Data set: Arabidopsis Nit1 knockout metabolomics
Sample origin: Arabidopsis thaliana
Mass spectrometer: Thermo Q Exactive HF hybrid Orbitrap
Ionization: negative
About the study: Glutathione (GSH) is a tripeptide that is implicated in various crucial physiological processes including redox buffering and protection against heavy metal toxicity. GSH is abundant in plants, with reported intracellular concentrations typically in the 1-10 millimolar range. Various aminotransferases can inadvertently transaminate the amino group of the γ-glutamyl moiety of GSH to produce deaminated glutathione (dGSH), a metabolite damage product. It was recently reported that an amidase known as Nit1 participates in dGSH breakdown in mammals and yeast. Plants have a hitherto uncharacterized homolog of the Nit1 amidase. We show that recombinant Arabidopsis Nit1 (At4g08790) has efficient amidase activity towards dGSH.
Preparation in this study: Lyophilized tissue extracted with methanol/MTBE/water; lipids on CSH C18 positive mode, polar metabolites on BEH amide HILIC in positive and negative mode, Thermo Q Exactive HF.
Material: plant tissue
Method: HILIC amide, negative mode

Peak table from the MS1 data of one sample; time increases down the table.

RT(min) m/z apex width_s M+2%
0.02 102.948 3.1e6 3 -
0.02 336.859 2.6e6 2 -
0.02 188.933 7.4e5 3 -
0.02 144.942 6.7e5 3 -
0.02 240.911 5.4e5 6 -
0.02 170.870 4.8e5 9 -
0.02 126.880 3.2e5 9 -
0.02 172.867 3.1e5 8 -
0.02 307.856 3.0e5 2 -
0.02 189.931 3.0e5 5 -
0.02 147.938 2.3e5 3 -
0.02 128.877 2.3e5 7 -
0.07 141.867 3.8e5 3 -
0.09 162.838 1.8e6 5 -
0.10 164.835 5.8e5 23 11
0.10 119.946 2.1e5 4 -
0.11 115.920 3.8e5 6 -
0.14 119.946 2.8e5 3 -
0.22 144.923 5.3e5 5 -
0.23 119.946 4.1e5 5 -
0.24 102.948 3.8e5 16 -
0.25 144.922 5.7e5 2 -
0.30 162.838 1.3e6 3 -
0.30 115.920 6.3e5 11 -
0.30 101.933 2.3e5 4 -
0.30 89.023 2.2e5 11 -
0.35 101.023 2.1e5 6 -
0.37 101.933 2.8e5 5 -
0.39 89.023 2.2e5 6 -
0.41 115.920 8.5e5 7 -
0.47 101.023 2.4e5 14 -
0.48 132.867 4.0e5 20 -
0.50 257.819 1.4e6 41 -
0.50 162.838 9.2e5 8 -
0.51 255.822 1.4e6 41 -
0.51 259.816 4.4e5 41 -
0.51 102.948 2.4e5 4 -
0.57 98.938 2.2e5 16 -
0.59 173.925 2.6e5 40 -
0.64 101.933 4.9e5 16 -
0.66 128.034 2.3e6 23 -
0.66 116.927 1.4e6 26 -
0.66 115.920 1.3e6 21 -
0.66 119.946 5.2e5 32 -
0.66 134.894 2.7e5 3 -
0.66 167.836 2.4e5 34 -
0.66 99.925 2.8e5 9 -
0.66 92.927 2.4e5 2 -
0.67 162.838 7.6e5 10 -
0.67 101.933 5.0e5 3 -
0.67 118.923 2.6e5 5 -
0.67 98.938 2.3e5 11 -
0.67 89.023 2.3e5 10 -
0.68 144.923 1.5e6 21 -
0.73 146.965 9.4e5 40 -
0.73 165.020 5.4e5 2 -
0.73 169.833 3.0e5 31 -
0.73 237.017 2.9e5 2 -
0.73 144.964 2.4e5 2 -
0.73 101.023 2.2e5 8 -
0.74 140.024 2.3e5 2 -
0.74 169.015 2.3e5 2 -
0.75 141.020 1.8e6 2 -
0.75 118.004 1.5e6 3 -
0.75 161.010 1.0e6 3 -
0.75 239.032 3.1e5 3 -
0.75 101.933 4.8e5 3 -
0.76 116.024 7.7e5 2 -
0.76 222.042 2.5e5 3 -
0.78 108.985 7.5e5 2 -
0.78 144.019 4.2e5 3 -
0.79 198.874 6.4e5 3 -
0.79 117.020 3.7e5 3 -
0.79 100.963 3.3e5 3 -
0.79 121.003 3.0e5 2 -
0.80 198.905 2.6e6 2 -
0.80 91.003 2.0e6 3 -
0.80 215.932 1.9e6 2 -
0.80 200.902 1.6e6 2 -
0.80 217.929 1.3e6 2 -
0.80 102.949 3.1e5 2 -
0.80 100.926 2.8e5 3 -
0.80 201.802 2.6e5 17 -
0.80 202.899 2.5e5 2 -
0.80 479.927 2.4e5 2 -
0.80 219.926 2.4e5 2 -
0.80 82.953 2.2e5 3 -
0.80 261.788 2.1e5 2 -
0.80 245.960 3.5e6 3 14
0.80 197.807 2.8e6 4 45
0.80 220.887 2.4e6 3 -
0.80 195.810 2.2e6 4 -
0.80 222.884 1.5e6 3 -
0.80 236.861 9.2e5 3 -
0.80 238.858 6.9e5 3 -
0.80 153.868 4.3e5 23 -
0.80 155.865 2.7e5 25 -
0.80 271.995 2.4e5 3 -
0.80 148.952 2.3e5 2 -
0.80 224.881 2.2e5 3 -
